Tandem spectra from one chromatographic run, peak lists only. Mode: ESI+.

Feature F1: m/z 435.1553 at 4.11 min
417.0594 100
418.0551 24
385.0764 20
415.1204 14
225.0695 10
386.0517 7
416.1197 5
195.0719 5
193.0417 3
403.0361 3
211.0379 3
397.0958 2

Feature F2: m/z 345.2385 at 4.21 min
327.0287 100
302.0424 60
303.0593 56
313.0181 24
285.0533 23
299.0720 17
295.0227 16
328.0123 16
304.0295 9
257.0367 7
330.0379 5
314.0147 5
271.0459 5
295.9959 4
328.9801 4
286.9992 4
286.0143 3
299.9841 3
308.9667 3

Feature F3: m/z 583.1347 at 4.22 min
371.0129 100
372.0086 20
564.9460 19
195.0346 13
193.0625 11
389.0092 10
355.0210 9
373.0061 6
353.0049 5
565.9829 4
356.0206 4
547.0303 3

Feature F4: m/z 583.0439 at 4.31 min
371.0485 100
372.0250 23
564.9818 17
355.0468 15
195.0787 13
372.9861 7
389.0565 7
565.9680 7
193.0394 5
353.0229 5
562.9602 4
390.0032 4
356.0404 4
563.9508 4
547.0383 3
374.0214 3
327.0977 2

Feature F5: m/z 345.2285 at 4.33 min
327.0389 100
303.0588 58
302.0259 55
328.0428 39
313.0456 28
285.0722 21
299.0680 16
295.0320 13
326.0649 10
286.0081 6
314.0121 6
300.0854 5
271.0205 5
256.9949 5
304.0371 5
330.0240 5
300.9838 4
317.0266 4
309.0302 4
281.1000 3
310.0820 3
177.1098 3

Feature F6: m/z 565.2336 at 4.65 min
355.0385 100
327.0716 24
356.0422 22
371.0193 19
193.0143 17
546.9996 16
195.0424 8
343.0717 7
548.0063 7
385.0156 5
371.9578 5
387.0488 5
353.0150 5
337.0055 4
328.0616 4
309.1195 4
546.0467 3
194.0125 3
369.0870 3
354.0844 2
529.0842 2
310.0517 2

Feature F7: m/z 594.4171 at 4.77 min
576.0776 100
324.0281 88
577.0720 39
306.0003 34
558.0815 28
325.0170 22
265.9923 19
540.0664 18
559.0466 13
267.0088 10
541.0083 10
578.0989 9
287.9611 8
522.0264 8
289.9995 8
243.9656 7
496.0505 7
306.9894 7
514.1121 7
560.0724 7
516.0804 6
369.1604 5

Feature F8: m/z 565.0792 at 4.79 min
355.0278 100
193.0266 18
371.0317 17
327.0908 17
356.0216 16
547.0126 14
353.0368 9
195.0804 6
309.0410 6
293.1169 5
343.0583 5
372.1132 4
547.9270 4
357.0518 4
385.0469 4
328.0493 4
294.1486 3
387.0554 3
325.0182 3
386.0602 3
546.0162 3

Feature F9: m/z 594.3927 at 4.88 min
577.0114 100
324.0215 81
576.0604 81
559.0890 41
305.9968 25
575.0862 24
266.0547 23
578.0364 21
540.0480 20
558.0677 19
387.0224 19
401.1069 18
385.0247 17
209.0283 16
325.0222 14
541.1321 12
398.9870 10
308.0755 9
522.0864 9
551.0234 8
549.0823 8
345.0721 8

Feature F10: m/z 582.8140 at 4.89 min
371.0155 100
521.0555 32
387.0348 32
355.0114 30
565.0386 29
562.9938 22
343.0937 21
372.0323 20
193.0093 20
388.9938 17
195.0279 13
565.9916 10
522.0194 9
355.9775 8
388.0400 8
564.0795 8
373.0433 7
297.0533 7
211.0021 6
325.0397 6
353.0626 5
389.8898 4

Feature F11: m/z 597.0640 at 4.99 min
564.9920 100
193.0295 64
385.0497 52
403.0610 41
355.0788 33
565.9919 30
561.0466 28
578.9867 28
387.0523 25
577.0532 24
580.0469 22
578.0709 15
209.0421 14
367.0659 13
371.0293 13
195.0518 13
369.0911 13
562.1260 12
510.0021 11
326.0424 11
546.9535 10
238.0337 10

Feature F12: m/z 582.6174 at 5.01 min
387.0070 100
389.0202 81
562.9855 72
343.0414 66
371.0423 65
195.0477 63
355.0794 45
565.0354 30
297.0388 26
325.0575 26
313.0630 26
537.0474 22
521.0609 20
564.0242 16
315.0456 16
388.0402 15
344.0372 13
359.0160 12
326.0831 11
193.0351 11
563.6857 11
372.9762 11

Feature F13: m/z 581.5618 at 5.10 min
562.9742 100
343.0349 99
387.0101 82
355.0282 50
195.0693 44
297.0713 40
521.0883 31
325.0274 30
371.0231 29
387.9952 23
563.9307 23
313.0875 21
344.0392 21
315.0143 20
564.9769 19
389.0128 15
355.9997 13
537.0383 12
562.0188 12
265.0619 12
331.0481 12
358.9548 11

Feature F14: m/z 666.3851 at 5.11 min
439.0196 100
440.0104 28
648.1473 16
504.1644 9
441.0288 6
649.0965 5
310.0594 5
650.1012 3
383.1537 2

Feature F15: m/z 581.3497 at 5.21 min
562.9562 100
387.0027 60
343.0316 52
371.0212 33
195.0721 31
355.0232 29
563.9678 27
297.0649 18
313.0170 14
564.9907 13
325.0729 12
521.0161 11
359.0405 11
388.0148 10
344.0658 10
536.9777 9
562.0549 7
385.0492 7
386.0841 7
356.0386 7
331.0695 7
503.0569 6

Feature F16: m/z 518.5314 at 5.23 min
162.0396 100
500.0892 21
500.9984 15
502.1170 15
499.0013 13
163.0343 10
488.0603 10
487.0925 9
311.0868 8
215.9709 7
486.0300 7
341.0772 6
308.0572 6
483.0446 6
498.2778 5
263.1146 5
321.9905 4
457.0466 4
474.0247 4
499.4648 4
490.3718 4
201.9893 4

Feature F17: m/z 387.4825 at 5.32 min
369.0640 100
345.0790 80
371.0643 32
370.0655 27
346.0553 17
351.0862 16
341.0769 13
309.0467 12
347.0646 11
319.0603 11
209.0273 10
359.0343 9
327.0855 9
323.0862 7
193.0636 6
326.0627 5
343.0551 5
337.0033 5
352.0370 4
205.0534 4
195.1364 4
344.1008 4

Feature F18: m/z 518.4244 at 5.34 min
502.1783 100
162.0877 56
500.1008 54
501.0523 48
499.0181 46
202.0372 37
318.1268 15
461.0857 15
316.1710 12
489.0714 10
363.1212 10
484.1423 10
488.0410 9
388.9639 9
458.0876 9
459.1196 8
481.0697 8
475.0328 8
473.0137 8
419.0777 8
474.2513 7
456.8530 7

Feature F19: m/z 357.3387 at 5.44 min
235.1121 100
189.1223 42
217.0771 42
339.0561 29
171.1364 23
311.0824 17
175.1276 12
236.0661 10
293.0839 9
297.0693 9
321.0765 7
218.1354 7
253.1849 6
147.0614 6
177.0805 6
129.1340 5
199.0615 5
157.0995 5
312.0629 4
340.0476 4
133.1476 4
131.0838 3

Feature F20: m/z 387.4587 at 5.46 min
345.0420 100
369.0610 84
346.0288 20
370.0734 18
327.0694 16
344.1026 16
351.0415 12
359.0792 12
341.0509 12
317.0435 11
205.0363 11
167.1229 10
299.0409 10
309.0527 7
337.0445 5
360.1103 5
343.0582 5
295.0006 5
195.1053 4
323.0439 4
193.0246 4
370.9990 4

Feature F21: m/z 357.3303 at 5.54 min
235.1123 100
217.1135 44
189.1197 40
339.0226 22
311.0924 19
236.1214 17
297.0326 16
171.1189 15
321.0771 9
207.1725 8
175.1850 7
131.1126 7
199.0391 6
340.1385 6
328.0945 6
253.1301 5
147.1095 5
177.0687 5
129.1243 5
218.0651 4
133.1183 4
293.0801 4

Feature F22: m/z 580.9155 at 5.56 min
562.9646 100
355.0792 33
561.0109 24
369.0633 23
563.9800 22
387.0155 21
535.0228 20
385.0464 19
195.0388 16
521.0582 15
562.1188 14
325.0305 10
343.0873 10
536.0918 10
371.0388 9
370.0671 8
329.0851 8
401.0782 7
356.0249 6
546.9524 6
537.0684 6
545.0364 6

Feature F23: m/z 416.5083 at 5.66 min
359.1535 100
360.1427 19
214.1046 19
361.1166 3
215.1136 3

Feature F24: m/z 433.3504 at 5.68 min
415.1045 100
416.0623 20
257.1406 18
303.1198 13
299.0862 9
258.0984 5
304.1077 3
414.1804 3
294.0603 3

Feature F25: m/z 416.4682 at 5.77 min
359.1360 100
360.1452 19
214.1046 19
361.1685 2
215.1823 2

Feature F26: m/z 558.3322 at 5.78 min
287.9542 100
244.0221 90
290.0167 90
308.0265 54
242.0204 53
247.9667 52
260.0117 46
540.0869 45
523.0558 44
288.9739 42
478.0602 39
234.1065 36
245.0134 34
269.9034 33
232.0074 33
522.0672 27
481.0393 27
245.9228 26
229.9641 25
541.0272 25
451.0579 24
396.0236 23

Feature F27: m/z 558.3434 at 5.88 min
288.0291 100
289.9989 84
244.0216 71
248.0455 36
540.0645 36
522.1010 31
523.1007 31
306.0275 29
478.0721 27
246.0018 23
245.0556 23
480.1129 23
500.0731 22
418.0988 22
410.1087 22
241.9750 21
539.0318 20
272.0522 20
307.9764 20
541.1393 20
288.9963 18
450.0918 18

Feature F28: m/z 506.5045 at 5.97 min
367.1455 100
488.1510 41
202.0336 34
337.1588 23
321.1766 21
349.1187 20
148.0419 20
489.1953 19
339.1061 15
173.0013 15
385.1394 15
338.0886 14
368.1246 13
331.0905 12
199.0922 11
295.0999 11
279.1906 11
307.1606 11
251.1267 11
286.2144 10
458.2035 9
368.2638 9

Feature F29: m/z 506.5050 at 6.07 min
385.1349 100
367.1386 99
202.0100 41
488.1894 38
337.1583 34
368.1672 28
386.1718 24
148.0268 24
321.2309 20
339.1567 18
284.0781 17
349.1638 16
489.1715 15
338.1396 13
173.0466 13
319.1853 12
203.1174 11
458.2197 11
331.1287 9
199.0445 9
307.0978 8
355.1133 8

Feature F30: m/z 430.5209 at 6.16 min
373.1584 100
374.1538 26
214.1053 18
375.1490 5
215.1144 5

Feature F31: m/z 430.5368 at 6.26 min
373.1679 100
374.1662 26
214.0999 18
215.0970 4
375.1851 3

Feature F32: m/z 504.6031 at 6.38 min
365.1257 100
383.1436 57
202.0676 36
347.1367 35
173.0797 28
486.1072 26
199.0657 24
148.0249 20
225.1073 16
267.1380 16
366.1038 16
294.0602 15
305.1241 14
187.1344 14
348.1327 14
159.1046 14
384.2042 13
320.1011 12
319.2004 12
321.1713 11
251.0842 11
161.1487 10

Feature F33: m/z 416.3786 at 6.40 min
359.1683 100
360.1359 17
214.1191 16
296.0953 5
358.0246 5
278.9560 5

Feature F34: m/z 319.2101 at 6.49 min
181.0190 100
165.0624 31
251.0726 21
287.0340 11
182.0164 8
166.0807 4
252.0499 2

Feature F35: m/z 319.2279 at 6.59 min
181.0410 100
165.0383 40
251.0543 25
287.0152 13
182.0344 9
252.0374 5
301.0465 4
166.0876 3

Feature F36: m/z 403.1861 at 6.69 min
209.0422 100
195.0579 46
208.1006 15
210.0130 13
385.0627 6
196.0720 4
361.0686 4
343.0764 3
207.0734 2

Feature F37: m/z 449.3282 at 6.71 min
431.0332 100
301.0866 66
273.0894 42
409.0397 24
430.1563 17
432.0493 17
319.0553 15
255.1492 12
274.1374 10
302.0889 9
283.0304 7
419.0503 7
257.0861 6
320.1186 5
256.1175 5
432.9896 5
390.9723 4
403.0498 4
412.9805 4
239.1614 3
408.0750 3
416.1212 2

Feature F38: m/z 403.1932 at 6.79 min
209.0169 100
195.0609 41
208.0933 16
210.0283 9
361.0127 7
385.0225 6
196.0331 5
207.1292 4
383.0540 3
343.0497 3
384.0823 2
386.0730 2

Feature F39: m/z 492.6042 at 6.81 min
474.2105 100
475.1920 40
316.0883 35
362.0969 22
476.2234 17
318.0808 15
364.0785 9
202.0491 7
363.0453 6
317.1301 6
473.1303 4
371.3065 4
310.0571 3
160.0365 2
465.1042 2
447.1499 2

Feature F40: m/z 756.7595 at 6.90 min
504.1525 100
383.1311 39
400.1266 28
505.1510 25
365.1970 13
486.1484 12
321.1377 10
384.1095 8
285.1374 8
401.2306 7
468.1693 6
280.0909 5
738.2130 5
323.0645 4
294.1968 4
223.0689 4
249.1423 4
454.1768 3
739.1179 3
329.1279 3
366.1476 3
713.3472 3

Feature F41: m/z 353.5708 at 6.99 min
214.9717 100
165.0475 71
285.0194 66
216.9960 26
286.9813 20
320.9991 19
215.9578 14
322.0131 8
286.0280 7
322.9888 6
310.9944 3
293.0750 3
165.9744 3

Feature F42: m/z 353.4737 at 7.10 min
214.9936 100
285.0236 86
165.0640 82
216.9635 26
287.0238 24
320.9885 23
337.9736 17
286.0193 13
321.9827 9
322.9868 9
216.0165 8
165.9919 7
336.9825 6
293.0090 6
338.9997 3
323.9920 3
311.0309 3
315.9942 2
320.0308 2

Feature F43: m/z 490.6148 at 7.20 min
202.0444 100
474.1870 97
369.1698 86
456.2191 21
370.1430 21
273.1744 15
148.0433 12
442.2079 8
321.1227 8
339.2263 8
270.1291 6
255.2102 6
160.0567 6
310.0572 5
296.1275 5
472.1967 5
285.2335 5
253.1412 4
282.0789 4
190.0777 4
388.0849 4
353.1815 3

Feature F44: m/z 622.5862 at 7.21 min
604.2983 100
605.2925 36
576.2262 21
594.2860 20
407.1747 15
586.2745 14
606.2953 13
505.2367 10
389.1527 10
550.1841 9
476.2842 9
604.8989 8
577.2393 8
237.1007 8
578.2405 7
324.1458 7
422.2341 7
560.3373 7
302.0952 7
587.2491 6
595.2455 6
425.2052 6

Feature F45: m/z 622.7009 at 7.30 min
604.2789 100
604.9956 79
594.3140 28
603.0361 23
333.0243 21
231.0363 20
605.3282 20
605.9769 19
287.0504 19
329.0438 18
576.2889 18
407.1884 17
275.0429 16
586.3078 15
505.2219 14
587.2612 14
550.2953 14
291.0264 13
324.1721 13
302.9857 11
590.0375 10
302.2077 10

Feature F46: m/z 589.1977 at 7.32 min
259.0297 100
570.9844 49
556.9959 44
528.9964 20
312.9915 16
557.9702 14
571.9486 14
260.0478 11
231.0065 11
527.0575 11
216.0499 10
561.0154 8
573.0270 6
559.0150 6
287.0112 6
275.0814 5
528.0165 4
217.0257 4
247.0337 4
529.9651 4
530.8878 4
285.0452 4

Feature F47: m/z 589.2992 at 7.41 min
259.0266 100
570.9988 51
556.9802 20
571.9814 17
260.0166 16
529.0162 15
313.0430 15
526.9846 10
216.0201 10
409.0864 8
573.0050 7
561.0297 7
275.0300 7
451.0602 6
217.0522 6
247.0284 6
557.9510 6
528.0475 5
529.9897 5
539.0117 5
511.0453 4
558.9668 4

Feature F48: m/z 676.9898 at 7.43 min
602.9894 100
658.9724 58
626.9524 46
603.9691 30
644.9762 26
351.0052 24
657.1307 20
659.9820 20
584.9425 19
312.9991 13
627.9336 12
658.0422 12
640.9005 11
646.0266 10
597.9794 9
598.9941 7
580.9700 7
585.9944 7
352.0161 6
343.0271 5
568.9600 5
337.0236 4

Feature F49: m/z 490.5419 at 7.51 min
202.0282 100
369.1754 73
162.0829 51
216.0409 42
148.0310 25
204.0517 21
351.1680 21
370.1314 20
217.0540 14
473.1458 13
203.0710 13
472.1301 11
284.0912 11
199.0983 11
474.1560 9
218.0667 9
256.1342 8
253.2214 8
472.3173 8
352.2316 8
165.0982 6
261.0892 6

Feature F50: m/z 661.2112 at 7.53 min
610.9830 100
628.9579 44
611.9635 38
582.9996 17
629.9790 15
612.9783 8
643.0016 6
353.0094 6
583.9495 5
630.9427 4
627.9937 2

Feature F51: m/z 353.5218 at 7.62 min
214.9820 100
285.0302 71
165.0858 56
286.9861 29
216.9828 24
321.0216 22
215.9815 9
286.0556 8
323.0294 7
273.0550 6
166.0964 5
322.0219 4
311.0255 3

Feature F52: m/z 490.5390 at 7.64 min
474.2227 100
473.1895 75
433.0915 64
214.0929 58
202.0138 40
434.0985 25
369.1419 23
456.1934 23
475.2776 22
472.1557 16
471.0254 14
432.3190 14
162.0773 11
148.1051 9
215.0486 8
460.2682 8
239.1499 8
387.0264 8
403.0165 7
351.2118 7
204.0609 7
183.1503 6

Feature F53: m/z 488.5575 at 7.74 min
367.1243 100
368.1335 22
349.1210 20
201.9804 13
350.1431 8
148.0728 8
331.0985 8
173.0310 7
159.0694 6
287.2152 6
369.1490 6
321.1062 6
187.1687 6
203.0419 5
199.1087 5
211.1115 5
201.0625 4
191.0877 4
159.9945 4
322.1187 4
267.1010 4
185.0706 4

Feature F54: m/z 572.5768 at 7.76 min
554.2722 100
536.2854 52
555.2607 36
537.2488 18
556.2692 7
518.3224 4
519.1827 4
544.2755 3
256.1589 3
526.3893 3
545.3297 3
527.2821 3
538.2759 2
473.2803 2

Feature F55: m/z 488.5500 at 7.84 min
367.1621 100
202.0491 75
368.1349 37
349.1496 28
148.0578 19
369.1824 17
241.0948 15
387.0126 14
173.1114 14
203.0973 11
331.2145 10
159.0795 10
259.1376 9
199.1461 9
470.2024 9
452.2281 8
281.0688 8
227.1189 8
213.1196 8
443.1583 7
171.1635 7
239.1399 7

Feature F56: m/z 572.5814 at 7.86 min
554.2659 100
536.2479 41
555.2568 29
537.1992 14
544.3064 7
556.3209 6
538.2491 4
518.2648 3
553.8115 3
553.1777 3
535.7697 2
509.2344 2
510.2695 2
386.2733 2

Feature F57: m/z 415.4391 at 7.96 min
397.0664 100
239.0875 35
285.1001 21
398.0783 14
359.1391 13
240.0726 5
396.0879 4
286.1323 4
214.1058 2

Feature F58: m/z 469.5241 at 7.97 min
299.2341 100
270.0751 41
171.0975 22
300.2441 17
271.1066 4
451.2554 4
301.2530 3
200.1719 2

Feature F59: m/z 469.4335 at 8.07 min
299.2399 100
270.0606 34
171.0830 22
300.2112 20
452.3057 3
200.2266 3
271.1455 3
451.2321 2
301.1720 2

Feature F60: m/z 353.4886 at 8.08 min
214.9830 100
285.0128 76
165.0897 67
320.9873 22
287.0264 13
217.0141 11
215.9892 8
285.9911 8
166.0473 4
321.9486 4
335.1122 4
292.9965 3
219.2283 3
310.9995 2

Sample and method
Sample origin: Fungi
Mass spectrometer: amaZon X
Preparation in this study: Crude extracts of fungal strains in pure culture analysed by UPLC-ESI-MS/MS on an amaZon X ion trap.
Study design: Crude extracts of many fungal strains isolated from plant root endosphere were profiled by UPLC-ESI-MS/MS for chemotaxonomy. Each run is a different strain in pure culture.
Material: crude extract of pure fungal culture
Setting: root endosphere isolate
Method: UPLC-ESI-MS/MS, amaZon X
Dataset: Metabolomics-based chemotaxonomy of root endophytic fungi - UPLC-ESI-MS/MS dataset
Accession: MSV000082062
